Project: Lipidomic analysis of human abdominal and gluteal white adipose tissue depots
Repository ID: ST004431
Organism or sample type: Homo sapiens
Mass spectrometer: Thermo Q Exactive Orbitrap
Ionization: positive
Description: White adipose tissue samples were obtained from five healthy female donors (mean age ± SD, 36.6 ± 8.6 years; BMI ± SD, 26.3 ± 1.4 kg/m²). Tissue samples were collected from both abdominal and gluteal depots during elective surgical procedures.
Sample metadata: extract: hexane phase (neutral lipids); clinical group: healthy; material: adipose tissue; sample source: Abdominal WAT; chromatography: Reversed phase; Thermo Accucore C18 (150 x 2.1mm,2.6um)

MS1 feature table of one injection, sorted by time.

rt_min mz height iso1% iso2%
18.06 873.7627 4.0e5 - -
18.06 352.8984 3.3e5 - -
18.06 566.8897 3.1e5 - -
18.06 294.9396 2.7e5 - -
18.06 299.2588 2.4e5 - -
18.06 885.6947 2.2e5 - -
18.06 556.8613 1.9e5 - -
18.06 313.2377 1.9e5 - -
18.11 913.7265 1.1e6 77 -
18.11 970.7887 6.4e5 60 44
18.11 877.6682 3.3e5 - -
18.11 420.8862 3.3e5 - -
18.11 488.8737 2.9e5 - -
18.11 923.8466 2.8e5 - -
18.11 447.3484 2.7e5 - -
18.11 451.2313 2.5e5 - -
18.11 647.4597 1.9e5 - -
18.11 335.1260 1.5e5 - -
18.15 946.8415 1.1e6 57 -
18.15 923.7119 1.1e6 63 -
18.15 858.7183 1.0e6 84 -
18.15 326.3788 9.9e5 - -
18.15 430.9149 9.1e5 - -
18.15 910.7497 9.0e5 81 -
18.15 413.2673 8.3e5 35 -
18.15 941.6884 7.2e5 57 32
18.15 851.6534 6.0e5 58 -
18.15 908.8296 5.9e5 54 -
18.15 907.7603 5.9e5 - -
18.15 273.1679 3.5e5 - -
18.15 953.7456 3.3e5 - -
18.15 868.6274 2.6e5 - -
18.15 940.7968 2.4e5 - -
18.15 406.2810 1.8e5 - -
18.20 887.7112 1.1e6 51 -
18.20 802.7671 8.0e5 56 -
18.20 951.7961 2.8e5 - -
18.24 395.3645 8.3e5 - -
18.24 868.8079 7.5e5 - -
18.24 951.7409 6.0e5 - -
18.24 874.7479 3.7e5 - -
18.24 419.2479 2.8e5 - -
18.24 600.5207 2.3e5 - -
18.28 885.7355 1.2e6 - -
18.28 884.7357 9.9e5 - -
18.28 881.6350 6.1e5 - -
18.28 938.7846 3.6e5 - -
18.33 866.6622 1.5e6 - -
18.33 775.6850 9.8e5 - -
18.33 603.5352 8.7e5 54 -
18.37 548.4776 1.6e6 - -
18.37 906.7572 1.2e6 - -
18.37 856.6269 6.7e5 - -
18.41 818.5987 1.6e6 - -
18.41 269.2117 6.7e5 - -
18.41 570.4589 4.3e5 - -
18.46 573.4880 1.4e6 53 -
18.46 767.7913 1.1e6 - -
18.46 819.8538 1.0e6 - -
18.46 646.3799 4.5e5 - -
18.46 354.2851 4.1e5 - -
18.50 801.6958 1.6e6 75 -
18.50 749.6663 1.3e6 - -
18.50 285.2428 4.4e5 - -
18.55 810.7190 1.0e6 53 -
18.55 880.7941 7.4e5 - -
18.55 546.4618 7.2e5 - -
18.59 793.8114 1.2e6 - -
18.63 599.5041 1.3e6 - -
18.63 761.6047 1.3e6 58 -
18.63 970.7870 9.6e5 - -
18.68 827.7112 1.5e6 64 62
18.68 545.4583 1.3e6 - -
18.68 482.4064 6.4e5 - -
18.68 263.2373 4.6e5 - -
18.72 844.6321 1.4e6 60 -
18.72 879.7445 9.5e5 79 -
18.72 551.5038 8.9e5 - -
18.72 849.7608 8.3e5 - -
18.72 844.8721 6.9e5 - -
18.72 468.3905 3.7e5 - -
18.76 571.4728 4.6e5 - -
18.81 969.7181 1.6e6 52 -
18.81 926.8143 1.5e6 - -
18.81 537.4890 5.9e5 - -
18.81 638.5751 4.9e5 - -
18.81 512.4165 4.1e5 - -
18.81 383.2042 4.0e5 - -
18.85 757.7073 1.4e6 - -
18.85 418.2446 1.2e6 - -
18.85 951.7395 1.1e6 64 -
18.85 900.7134 8.6e5 - -
18.85 481.4259 8.2e5 - -
18.85 887.7502 7.2e5 - -
18.85 314.2693 3.8e5 - -
18.89 871.6451 1.1e6 - -
18.89 806.8037 1.0e6 - -
18.89 942.8083 4.5e5 - -
18.89 300.2904 3.5e5 - -
18.89 261.2218 3.3e5 - -
18.89 341.3056 3.0e5 - -
18.94 944.7033 1.4e6 - -
18.94 597.4879 6.0e5 - -
18.94 960.6860 5.1e5 - -
18.94 565.5686 3.6e5 - -
18.94 299.2587 3.4e5 - -
18.94 259.1542 2.7e5 - -
18.98 873.6945 1.7e6 48 -
18.98 941.7037 7.5e5 - -
18.98 724.6860 6.4e5 - -
18.98 563.5053 6.1e5 - -
18.98 878.8112 6.0e5 - -
18.98 917.8038 5.3e5 - -
18.98 628.5515 5.1e5 - -
18.98 447.2796 4.3e5 - -
18.98 533.4580 3.8e5 - -
18.98 684.2078 3.2e5 - -
18.98 369.1258 3.1e5 - -
18.98 452.3952 3.1e5 - -
18.98 305.3036 3.0e5 - -
19.02 832.8230 1.2e6 - -
19.02 832.8067 1.1e6 - -
19.02 535.4734 8.6e5 - -
19.02 507.4424 7.6e5 43 -
19.07 853.6683 1.8e6 46 -
19.07 801.6430 1.6e6 - -
19.07 750.6975 8.8e5 - -
19.07 851.7951 6.0e5 - -
19.07 383.2045 5.0e5 - -
19.07 610.1878 2.0e5 - -
19.11 827.6576 1.7e6 59 -
19.11 509.4580 1.1e6 - -
19.11 905.6954 9.2e5 - -
19.11 927.7972 5.9e5 - -
19.11 327.0787 5.8e5 - -
19.11 931.7022 5.2e5 - -
19.11 329.0057 5.2e5 - -
19.15 879.6807 1.4e6 66 -
19.15 946.8426 1.1e6 80 -
19.15 279.1597 5.1e5 - -
19.15 327.0084 4.4e5 - -
19.15 561.4884 4.2e5 - -
19.15 474.3082 3.8e5 - -
19.15 357.1476 3.7e5 - -
19.15 430.9146 3.6e5 - -
19.15 841.7283 3.5e5 - -
19.15 251.2010 2.7e5 - -
19.15 283.2637 1.9e5 - -
19.20 778.7686 1.4e6 - -
19.20 975.8264 7.6e5 - -
19.20 940.7996 5.7e5 - -
19.20 327.2535 4.8e5 - -
19.20 251.0472 4.3e5 - -
19.20 613.5625 4.2e5 - -
19.20 419.2473 3.6e5 - -
19.20 284.2954 2.9e5 - -
19.20 283.1757 1.5e5 - -
19.24 267.1960 6.6e5 - -
19.24 311.2223 5.1e5 - -
19.24 544.4584 5.1e5 - -
19.24 293.2116 4.1e5 - -
19.24 728.5175 3.8e5 - -
19.24 496.4216 3.1e5 - -
19.28 517.4306 3.8e5 - -
19.37 974.8184 1.2e6 - -
19.41 894.6937 1.7e6 - -
19.41 945.7130 1.1e6 - -
19.41 339.2900 6.5e5 - -
19.46 865.7698 9.0e5 - -
19.59 919.7180 1.7e6 - -
19.63 936.8017 1.5e6 - -
19.72 663.4550 7.2e5 - -
19.76 551.5055 1.7e6 - -
19.76 974.8224 1.4e6 - -
19.81 368.4260 3.8e5 - -
19.89 272.2591 5.6e5 - -
19.94 766.6966 5.9e5 - -
19.98 835.6777 1.7e6 - -
19.98 788.6840 1.3e6 - -
19.98 907.7026 1.2e6 52 -
19.98 898.6690 9.4e5 - -
19.98 920.7175 8.2e5 - -
19.98 817.7349 7.6e5 - -
19.98 552.4128 5.0e5 - -
19.98 362.2266 4.3e5 - -
19.98 327.0090 3.4e5 - -
20.02 855.6879 1.5e6 62 -
20.02 868.6903 8.5e5 - -
20.02 971.7283 7.9e5 - -
20.02 536.4775 6.7e5 - -
20.02 589.5213 5.5e5 - -
20.07 804.7440 1.7e6 44 -
20.07 561.4893 1.3e6 38 -
20.07 901.7258 9.7e5 - -
20.07 906.7950 9.2e5 - -
20.07 279.2327 6.0e5 - -
20.07 752.6411 3.9e5 - -
20.07 378.2497 3.9e5 - -
20.07 327.0785 3.8e5 - -
20.07 329.0057 3.0e5 - -
20.11 861.7060 1.5e6 - -
20.11 509.4578 1.4e6 40 -
20.15 829.6673 1.8e6 49 -
20.15 861.8448 1.8e6 - -
20.15 535.4736 1.6e6 - -
20.15 778.7320 1.6e6 57 -
20.15 933.7158 1.4e6 77 -
20.15 792.7111 1.0e6 50 -
20.15 452.3231 8.3e5 - -
20.15 279.1598 6.0e5 - -
20.15 488.3961 5.3e5 - -
20.15 293.2120 5.1e5 - -
20.15 371.3169 3.8e5 - -
20.15 517.4303 3.6e5 - -
20.15 419.2484 3.2e5 - -
20.20 726.6996 1.5e6 - -
20.20 917.7593 6.5e5 - -
20.20 612.5584 5.9e5 - -
20.20 587.5060 5.1e5 - -
20.20 684.4913 4.5e5 - -
20.20 420.3336 2.9e5 - -
20.20 396.3680 2.8e5 - -
20.24 537.4897 1.2e6 44 -
20.24 916.7948 1.2e6 - -
20.24 830.7597 7.8e5 62 -
20.24 892.7953 7.5e5 - -
20.24 312.3633 4.8e5 - -
20.24 269.2119 4.6e5 - -
20.24 267.1962 4.3e5 - -
20.28 464.3599 4.9e5 - -
20.28 482.4068 4.8e5 - -
20.33 854.7645 1.6e6 72 -
20.33 640.4652 3.9e5 - -
20.37 468.3909 4.2e5 - -
20.42 884.7858 1.4e6 - -
20.50 870.7068 1.5e6 - -
20.55 339.2903 4.8e5 - -
20.72 830.7605 1.7e6 - -
20.72 843.6885 1.4e6 52 -
20.72 805.7278 1.0e6 - -
20.85 849.6658 1.8e6 - -
20.85 521.4581 7.2e5 - -
20.85 818.7239 5.7e5 - -
20.90 263.2376 7.6e5 - -
20.94 804.7463 1.6e6 - -
20.94 495.4425 8.5e5 - -
20.94 552.4123 6.3e5 - -
20.94 547.4736 5.3e5 - -
20.98 921.7261 1.2e6 - -
20.98 817.6715 1.0e6 - -
20.98 482.4066 4.9e5 - -
21.03 884.8079 1.5e6 57 -
21.03 808.7691 9.6e5 - -
21.03 464.3598 4.9e5 - -
21.03 640.4646 4.9e5 - -
21.03 279.2325 4.0e5 - -
21.03 279.1599 3.4e5 - -
21.07 863.6789 1.5e6 - -
21.07 920.7759 8.1e5 - -
21.07 610.5419 3.7e5 - -
21.11 535.5102 1.0e6 - -
21.11 845.7609 1.0e6 - -
21.11 565.5202 8.5e5 - -
21.11 818.7621 8.4e5 - -
21.11 947.7345 7.6e5 - -
21.11 312.3630 5.7e5 - -
21.11 870.7909 4.8e5 - -
21.11 371.3165 4.1e5 - -
21.11 573.4908 3.9e5 - -
21.16 934.8217 9.7e5 - -
21.16 935.8261 9.3e5 - -
21.16 272.2591 5.9e5 - -
21.16 768.7099 4.8e5 - -
21.16 628.5529 4.6e5 - -
21.16 269.2119 4.4e5 - -
21.16 311.2224 3.8e5 - -
21.16 327.0787 3.4e5 - -
21.20 361.2229 1.6e6 - -
21.20 919.7733 1.3e6 - -
21.20 909.7231 1.3e6 - -
21.20 957.7885 9.4e5 70 -
21.20 961.7453 7.2e5 - -
21.20 438.3800 6.0e5 - -
21.20 866.7317 4.7e5 - -
21.20 378.2496 4.1e5 - -
21.20 474.3074 3.7e5 - -
21.24 391.2852 1.7e6 41 -
21.24 509.4945 1.0e6 - -
21.24 591.5356 8.8e5 - -
21.24 844.7766 7.7e5 - -
21.24 251.1859 7.6e5 - -
21.29 772.7543 1.1e6 - -
21.29 508.3859 4.9e5 - -
21.38 887.8014 1.6e6 - -
21.38 883.7963 1.2e6 - -
21.38 943.8436 8.9e5 - -
21.38 603.4643 6.0e5 - -
21.42 933.7901 1.1e6 - -
21.42 596.4395 6.0e5 - -
21.64 819.7224 3.9e5 - -
21.77 902.9380 1.8e6 - -
21.77 923.7454 5.9e5 - -
21.81 601.5207 1.2e6 49 -
21.81 849.9883 9.4e5 - -
21.85 850.9920 1.1e6 - -
21.85 851.6102 8.2e5 - -
21.90 339.2901 8.0e5 - -
21.94 936.8394 4.8e5 - -
21.99 949.7456 8.8e5 62 -
21.99 899.7345 5.3e5 - -
22.03 861.7764 3.7e5 - -
22.03 423.2004 3.5e5 - -
22.07 845.7016 1.5e6 64 -
22.07 867.7455 1.2e6 65 -
22.07 617.5525 5.9e5 - -
22.07 843.7816 5.6e5 - -
22.12 780.7454 1.3e6 54 -
22.12 940.8335 8.5e5 92 -
22.12 817.7670 7.0e5 - -
22.12 840.7561 5.7e5 - -
22.12 589.5210 4.3e5 - -
22.12 341.3056 3.8e5 - -
22.12 680.4826 3.5e5 - -
22.12 368.4259 3.4e5 - -
22.16 963.7615 1.5e6 49 -
22.16 923.7327 1.0e6 70 -
22.16 847.7607 1.0e6 - -
22.16 561.5260 6.6e5 - -
22.16 898.8226 6.5e5 - -
22.16 792.7101 5.5e5 - -
22.16 596.4390 4.9e5 - -
22.16 972.8616 4.8e5 - -
22.16 628.5546 4.6e5 - -
22.16 913.7490 4.2e5 - -
22.16 327.0091 4.1e5 - -
22.16 464.3595 3.5e5 - -
22.16 424.3647 3.5e5 - -
22.16 646.3821 3.3e5 - -
22.16 819.7272 3.0e5 - -
22.16 311.2589 2.7e5 - -
22.21 911.7492 1.6e6 - -
22.21 361.2228 1.6e6 - -
22.21 535.5103 1.2e6 46 -
22.21 791.7520 1.2e6 - -
22.21 509.4944 1.1e6 - -
22.21 968.8638 9.4e5 74 -
22.21 537.4894 8.5e5 - -
22.21 795.7279 7.4e5 - -
22.21 552.4129 5.0e5 - -
22.21 584.5262 4.7e5 - -
22.21 496.4229 3.4e5 - -
22.21 251.0477 3.2e5 - -
22.25 813.7337 1.8e6 53 -
22.25 933.7892 1.1e6 60 -
22.25 638.5728 9.1e5 48 -
22.25 797.7457 7.4e5 - -
22.25 313.1442 6.1e5 - -
22.25 570.4589 4.3e5 - -
22.25 468.3914 3.7e5 - -
22.25 309.2071 2.7e5 - -
22.25 314.2697 2.5e5 - -
22.25 380.3386 2.2e5 - -
22.29 872.8087 1.2e6 51 -
22.29 563.5050 1.1e6 45 -
22.29 538.5287 6.8e5 - -
22.29 924.8425 4.5e5 - -
22.29 327.2540 3.7e5 - -
22.29 589.5566 3.7e5 - -
22.34 865.7374 1.6e6 - -
22.34 885.7302 1.5e6 59 -
22.34 937.7435 1.3e6 66 -
22.34 592.5395 1.1e6 33 -
22.34 874.8241 8.6e5 52 -
22.34 474.3076 3.5e5 - -
22.34 684.4910 3.3e5 - -
22.34 419.2488 3.0e5 - -
22.38 993.7671 5.2e5 - -
22.38 899.7902 4.6e5 - -
22.38 355.2856 4.4e5 - -
22.38 286.2389 3.6e5 - -
22.38 610.5426 3.5e5 - -
22.38 664.4596 3.5e5 - -
22.38 740.6803 2.8e5 - -
22.38 277.2175 2.3e5 - -
22.38 314.2783 1.4e5 - -
22.42 822.7930 1.7e6 65 -
22.42 537.5253 1.6e6 - -
22.42 820.7778 1.4e6 46 -
22.42 970.8825 8.2e5 72 -
22.42 279.1600 5.0e5 - -
22.42 396.3686 2.1e5 - -
22.47 846.7563 1.3e6 - -
22.47 544.4595 4.1e5 - -
22.47 329.0059 2.8e5 - -
22.47 810.7528 2.6e5 - -
22.47 284.2955 2.1e5 - -
22.51 283.2640 1.7e5 - -
22.55 976.8870 8.7e5 - -
22.55 394.3542 4.5e5 - -
22.55 340.2943 2.3e5 - -
